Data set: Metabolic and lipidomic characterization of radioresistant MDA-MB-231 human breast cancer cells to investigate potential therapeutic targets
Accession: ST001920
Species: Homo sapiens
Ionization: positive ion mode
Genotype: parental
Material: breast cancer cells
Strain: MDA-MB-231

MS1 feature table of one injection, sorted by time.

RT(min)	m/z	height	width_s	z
0.51	643.1	1.5e4	10	-
0.51	639.5	1.4e4	2	-
0.51	627.2	2.2e4	3	-
0.51	759.7	2.1e4	1	-
0.51	615.1	2.0e4	11	-
0.51	774.3	1.7e4	1	-
0.51	1008.4	1.4e4	4	-
0.52	595.7	2.4e4	2	-
0.52	808.6	2.0e4	2	-
0.52	793.4	1.8e4	5	-
0.52	591.9	1.7e4	4	-
0.52	840.7	1.5e4	4	-
0.52	763.6	1.5e4	2	-
0.52	1033.5	1.5e4	4	-
0.52	745.5	1.4e4	4	-
0.52	532.5	2.1e4	1	-
0.52	576.2	2.0e4	2	-
0.52	757.9	1.8e4	4	-
0.52	580.8	1.5e4	6	-
0.52	780.2	1.5e4	1	-
0.52	578.8	2.6e4	5	-
0.52	576.6	2.5e4	17	-
0.52	576.5	2.2e4	3	-
0.52	825.1	2.0e4	11	-
0.52	772.7	1.9e4	2	-
0.52	633.0	1.8e4	4	-
0.52	600.5	1.5e4	3	-
0.52	748.3	1.5e4	2	-
0.52	586.1	1.5e4	8	-
0.52	773.2	1.5e4	1	-
0.52	784.3	2.1e4	3	-
0.52	833.7	2.0e4	6	-
0.52	832.8	1.9e4	3	-
0.52	798.7	1.8e4	5	-
0.52	719.7	1.8e4	4	-
0.52	777.0	1.6e4	7	-
0.52	848.5	1.5e4	1	1
0.52	1038.5	1.5e4	6	-
0.52	704.0	1.4e4	2	-
0.52	986.3	1.8e4	3	-
0.52	606.7	1.8e4	5	-
0.52	778.3	1.5e4	6	-
0.53	786.0	3.0e4	1	-
0.53	624.7	2.0e4	11	-
0.53	735.0	1.8e4	1	-
0.53	577.1	1.7e4	3	-
0.53	598.7	1.7e4	13	-
0.53	532.2	2.6e4	3	1
0.53	782.2	2.0e4	1	-
0.53	816.2	2.0e4	5	-
0.53	591.2	1.9e4	6	-
0.53	747.5	1.8e4	4	-
0.53	795.8	1.6e4	6	-
0.53	1035.7	1.9e4	4	-
0.53	833.1	1.8e4	5	-
0.53	631.0	1.8e4	8	-
0.53	596.0	1.8e4	3	-
0.53	747.1	1.6e4	2	-
0.53	733.5	2.8e4	5	-
0.53	594.5	2.7e4	2	-
0.53	592.7	2.7e4	11	-
0.53	759.3	2.5e4	6	-
0.53	1071.9	2.0e4	2	-
0.53	707.6	1.8e4	1	-
0.53	797.0	1.8e4	5	-
0.53	769.4	1.6e4	9	-
0.53	632.4	1.5e4	8	-
0.53	766.6	1.5e4	1	-
0.53	756.6	1.5e4	2	-
0.53	1168.6	1.5e4	4	1
0.53	772.5	1.4e4	6	-
0.53	608.5	2.8e4	8	-
0.53	627.7	1.7e4	11	-
0.53	826.0	1.5e4	3	1
0.54	595.4	3.0e4	4	-
0.54	718.6	2.2e4	5	-
0.54	576.3	1.9e4	2	-
0.54	1009.7	2.0e4	2	-
0.54	579.6	1.5e4	3	-
0.55	607.7	1.5e4	4	-
0.56	521.6	1.6e4	2	-
0.56	782.2	1.8e4	2	-
0.56	775.9	1.4e4	2	-
0.56	835.6	1.9e4	1	-
0.56	564.4	1.8e4	7	-
0.56	821.1	1.8e4	3	-
0.56	642.1	1.7e4	10	-
0.56	807.3	1.7e4	2	-
0.56	592.3	1.7e4	2	-
0.56	633.1	1.6e4	4	-
0.56	533.2	1.6e4	4	-
0.56	798.1	1.5e4	4	-
0.56	789.3	2.8e4	1	-
0.56	563.2	2.7e4	4	-
0.56	606.9	2.4e4	5	-
0.56	593.0	2.4e4	3	-
0.56	532.0	2.3e4	5	-
0.56	563.1	2.1e4	5	-
0.56	608.1	2.0e4	1	-
0.56	744.4	1.9e4	3	-
0.56	808.9	1.5e4	1	-
0.56	784.7	2.8e4	3	-
0.56	594.1	2.4e4	7	-
0.56	790.4	2.3e4	10	-
0.56	774.6	2.0e4	8	-
0.56	1014.1	1.8e4	2	-
0.56	508.6	1.8e4	4	-
0.56	684.3	1.8e4	3	-
0.56	813.5	1.7e4	7	-
0.56	1019.2	1.7e4	1	-
0.56	1033.9	1.5e4	3	-
0.56	814.0	1.5e4	2	-
0.56	763.0	1.5e4	2	-
0.57	817.4	2.4e4	5	-
0.57	610.1	2.2e4	1	-
0.57	795.9	2.1e4	4	-
0.57	784.2	1.9e4	4	-
0.57	735.8	1.9e4	1	-
0.57	1041.8	1.8e4	7	-
0.57	623.8	1.7e4	6	-
0.57	735.5	1.6e4	10	-
0.57	617.0	1.6e4	8	-
0.57	628.0	1.5e4	9	-
0.57	782.6	2.7e4	8	-
0.57	775.1	2.4e4	9	-
0.57	816.1	2.2e4	6	-
0.57	768.5	1.9e4	2	-
0.57	532.4	1.8e4	2	-
0.57	835.4	1.6e4	5	-
0.57	750.2	1.6e4	5	-
0.57	504.6	1.4e4	4	-
0.57	784.5	3.0e4	7	-
0.57	814.9	2.4e4	4	-
0.57	585.2	2.3e4	11	-
0.57	720.0	2.0e4	1	-
0.57	706.7	2.0e4	4	1
0.57	679.9	1.6e4	5	-
0.57	522.3	1.6e4	5	-
0.57	828.2	1.6e4	8	-
0.57	754.5	1.5e4	5	-
0.57	1027.4	1.5e4	3	-
0.57	1009.4	2.8e4	2	-
0.57	810.5	2.4e4	6	-
0.57	1055.8	1.7e4	2	-
0.57	705.4	1.5e4	9	-
0.57	1087.5	1.5e4	2	-
0.58	734.4	3.0e4	2	-
0.58	585.0	2.5e4	9	-
0.58	1036.4	2.2e4	2	-
0.58	806.3	1.7e4	13	-
0.58	614.6	1.7e4	3	-
0.58	836.0	1.4e4	3	-
0.58	774.6	3.0e4	4	-
0.58	811.5	1.7e4	5	-
0.58	577.3	1.6e4	2	-
0.58	826.1	1.5e4	2	-
0.58	720.9	2.2e4	1	-
0.58	625.0	2.2e4	3	-
0.58	678.4	1.9e4	2	-
0.58	704.3	1.7e4	6	-
0.58	810.9	1.5e4	3	-
0.58	817.4	2.3e4	3	-
0.58	822.6	2.2e4	9	-
0.58	795.3	2.1e4	8	-
0.58	596.0	2.1e4	5	-
0.58	643.9	1.9e4	3	-
0.58	809.3	1.8e4	8	-
0.58	703.5	1.8e4	6	-
0.58	654.8	1.6e4	2	-
0.58	744.4	1.6e4	5	-
0.58	968.7	1.6e4	1	-
0.58	633.3	1.5e4	1	-
0.58	1039.4	1.5e4	5	-
0.59	706.5	2.3e4	4	-
0.59	833.3	2.3e4	3	-
0.59	640.9	2.2e4	12	-
0.59	895.8	2.1e4	3	-
0.59	792.7	1.9e4	1	-
0.59	719.6	1.9e4	6	-
0.59	794.5	1.8e4	10	-
0.59	814.5	1.6e4	2	-
0.59	763.5	1.5e4	3	-
0.59	586.1	2.1e4	4	-
0.59	748.4	2.0e4	5	1
0.59	895.4	2.0e4	6	-
0.59	1033.5	1.7e4	3	-
0.59	565.2	1.5e4	4	-
0.59	631.1	1.5e4	4	-
0.59	816.3	2.6e4	4	-
0.59	823.4	2.2e4	5	-
0.59	576.3	1.9e4	4	-
0.59	831.7	1.8e4	10	-
0.59	642.2	1.7e4	3	-
0.59	820.7	2.5e4	3	1
0.59	592.1	2.4e4	3	-
0.59	579.0	2.4e4	5	1
0.59	821.0	2.3e4	4	1
0.59	814.5	2.1e4	3	-
0.59	730.5	1.7e4	3	-
0.59	1041.5	1.6e4	2	1
0.59	778.3	1.5e4	2	-
0.59	704.6	2.4e4	2	-
0.59	811.6	2.0e4	5	-
0.59	895.4	1.9e4	5	-
0.59	632.8	1.8e4	5	-
0.59	828.7	1.8e4	2	-
0.60	746.5	2.5e4	5	-
0.60	985.4	2.5e4	3	-
0.60	783.5	2.2e4	4	-
0.60	808.4	2.1e4	8	-
0.60	823.1	2.0e4	6	-
0.60	772.7	1.9e4	9	-
0.60	622.8	1.7e4	6	-
0.60	1039.6	1.5e4	3	1
0.60	836.3	1.4e4	6	-
0.60	593.8	2.4e4	9	-
0.60	832.3	2.2e4	7	-
0.60	832.8	2.2e4	10	-
0.60	1037.1	2.0e4	1	-
0.60	642.8	1.9e4	3	-
0.60	606.3	1.7e4	5	-
0.60	575.9	1.7e4	5	-
0.60	1085.6	1.6e4	2	1
0.60	830.2	1.5e4	2	-
0.60	776.5	1.5e4	3	1
0.60	508.6	3.0e4	4	-
0.60	816.7	2.9e4	9	-
0.60	768.5	2.6e4	8	-
0.60	1036.8	2.1e4	6	-
0.60	578.3	1.9e4	1	-
0.60	831.2	1.8e4	3	-
0.60	640.3	1.7e4	9	-
0.60	590.9	1.6e4	10	-
0.60	639.6	1.5e4	3	-
0.60	1072.9	1.5e4	1	-
0.60	480.6	2.1e4	1	-
0.60	614.9	2.0e4	9	-
0.60	731.9	1.9e4	2	-
0.60	627.8	1.9e4	3	-
0.60	680.1	1.7e4	4	1
0.60	808.1	1.6e4	2	-
0.60	842.1	1.5e4	1	-
0.60	766.4	1.5e4	6	-
0.60	895.7	2.1e4	9	-
0.60	1168.4	2.1e4	8	-
0.60	834.7	1.8e4	5	-
0.60	823.9	1.6e4	6	-
0.60	537.1	1.6e4	8	-
0.61	768.3	2.1e4	3	-
0.61	703.4	2.0e4	3	-
0.61	1034.7	1.8e4	6	-
0.61	1043.5	1.7e4	4	1
0.61	629.0	1.6e4	11	-
0.61	1070.9	1.5e4	2	-
0.61	782.5	3.0e4	4	-
0.61	789.9	2.4e4	8	-
0.61	718.5	2.1e4	8	-
0.61	810.2	1.8e4	5	-
0.61	776.2	1.8e4	14	-
0.61	522.6	1.8e4	9	-
0.61	1060.7	1.6e4	1	-
0.61	563.5	1.5e4	1	-
0.61	774.6	2.0e4	2	-
0.61	626.8	2.0e4	6	-
0.61	835.1	1.9e4	6	-
0.61	612.8	1.7e4	3	-
0.61	598.1	1.5e4	3	-
0.61	812.5	1.5e4	6	-
0.61	813.6	1.5e4	6	-
0.61	808.8	2.1e4	2	-
0.61	809.5	1.8e4	2	-
0.61	773.5	1.7e4	8	-
0.61	1042.9	1.5e4	9	-
0.61	580.8	1.5e4	2	-
0.61	1036.2	1.5e4	1	-
0.61	480.6	1.5e4	2	-
0.61	758.1	2.5e4	2	-
0.61	625.1	2.0e4	5	-
0.61	639.0	1.9e4	3	-
0.61	810.6	1.9e4	1	-
0.61	806.6	1.9e4	8	1
0.61	894.9	1.7e4	2	-
0.61	1041.1	1.6e4	6	-
0.61	631.1	1.4e4	3	-
0.62	721.4	2.5e4	5	-
0.62	748.8	1.7e4	1	-
0.62	622.9	1.6e4	13	-
0.62	596.9	1.6e4	12	-
0.62	563.2	2.8e4	3	-
0.62	815.1	2.6e4	7	-
0.62	564.1	2.2e4	4	-
0.62	744.5	2.1e4	4	-
0.62	796.2	2.0e4	6	-
0.62	704.8	1.8e4	3	-
0.62	1026.9	1.6e4	3	1
0.62	668.0	1.5e4	3	1
0.62	770.5	1.5e4	4	-
0.62	762.6	3.0e4	3	1
0.62	815.3	2.3e4	7	-
0.62	824.9	2.0e4	10	-
0.62	730.6	1.5e4	6	-
0.62	793.5	1.5e4	3	-
0.62	793.0	1.5e4	3	-
0.62	686.1	1.5e4	5	-
0.62	721.0	2.2e4	0	-
0.62	684.0	2.0e4	6	-
0.62	824.0	2.0e4	8	-
0.62	596.6	1.6e4	2	-
0.62	615.4	1.6e4	7	-
0.62	1056.1	1.6e4	4	-
0.62	1072.5	1.5e4	5	1
0.62	630.7	1.5e4	10	-
0.62	614.4	1.4e4	2	-
0.62	718.7	2.4e4	1	-
0.62	747.5	2.4e4	5	-
0.62	834.1	2.2e4	7	-
0.62	798.3	1.8e4	6	-
0.62	752.4	1.7e4	1	-
0.62	642.5	1.5e4	1	-
0.63	593.4	2.5e4	9	-
0.63	685.1	2.1e4	2	-
0.63	1035.0	2.0e4	8	-
0.63	775.3	2.0e4	8	-
0.63	607.8	1.8e4	2	-
0.63	986.2	1.6e4	2	-
0.63	1034.0	1.6e4	6	-
0.63	615.5	1.5e4	1	-
0.63	686.9	1.5e4	6	-
0.63	1038.6	1.5e4	8	-
0.63	592.6	2.5e4	2	-
0.63	785.5	2.4e4	4	-
0.63	796.5	1.9e4	4	-
0.63	792.6	1.7e4	1	-
0.63	1028.3	1.6e4	2	1
0.63	592.9	2.9e4	13	-
0.63	804.9	2.2e4	2	-
0.63	585.2	2.0e4	7	-
0.63	798.8	1.9e4	6	-
0.63	774.1	1.8e4	1	-
0.63	750.4	1.7e4	5	-
0.63	1072.1	1.6e4	5	1
0.63	677.3	1.6e4	4	-
0.63	836.8	1.5e4	2	-
0.63	789.5	2.8e4	3	1
0.63	613.0	2.4e4	4	-
0.63	822.7	2.4e4	6	-
0.63	1043.5	2.2e4	3	-
0.63	748.5	1.9e4	5	-
0.63	796.9	1.7e4	2	-
0.63	642.3	1.6e4	7	-
0.63	905.8	1.6e4	2	-
0.63	785.8	3.0e4	9	-
0.63	595.9	2.1e4	4	-
0.64	706.5	2.4e4	6	-
0.64	794.5	2.2e4	6	-
0.64	814.3	1.9e4	4	-
0.64	770.5	1.5e4	4	-
0.64	759.5	2.8e4	4	-
0.64	610.1	2.6e4	2	-
0.64	812.5	1.9e4	3	-
0.64	1169.2	1.9e4	7	-
0.64	735.6	1.8e4	5	-
0.64	627.8	1.8e4	4	-
0.64	1019.7	1.7e4	2	-
0.64	1168.5	1.7e4	1	-
0.64	894.6	1.5e4	3	-
0.64	830.7	1.5e4	4	-
0.64	609.4	2.8e4	4	-
0.64	625.0	2.4e4	7	-
0.64	734.2	1.9e4	3	-
0.64	840.7	1.8e4	3	1
0.64	1041.8	1.7e4	9	-
0.64	757.6	1.5e4	1	-
0.64	577.7	1.7e4	4	-
0.64	831.3	1.6e4	2	-
0.64	704.8	1.6e4	1	-
0.64	826.7	1.5e4	8	-
0.64	537.4	1.5e4	4	-
0.64	806.8	1.5e4	1	-
0.65	578.8	2.9e4	6	-
0.65	532.0	2.9e4	1	1
0.65	808.6	2.5e4	1	-
0.65	626.5	2.1e4	4	-
0.65	608.1	2.0e4	4	-
0.65	1035.5	1.9e4	7	-
0.65	797.5	1.8e4	6	-
0.65	703.4	1.8e4	6	-
0.65	811.0	1.7e4	2	-
0.65	758.1	2.9e4	2	-
0.65	718.5	2.7e4	5	-
0.65	615.0	2.7e4	6	-
0.65	563.1	2.5e4	7	-
0.65	774.5	2.3e4	5	-
0.65	832.7	2.2e4	4	1
0.65	1035.1	1.7e4	3	-
0.65	1041.4	1.6e4	5	-
0.65	680.2	1.5e4	3	-
0.65	593.0	2.8e4	1	-
0.65	762.6	2.7e4	4	-
0.65	1036.3	2.3e4	3	-
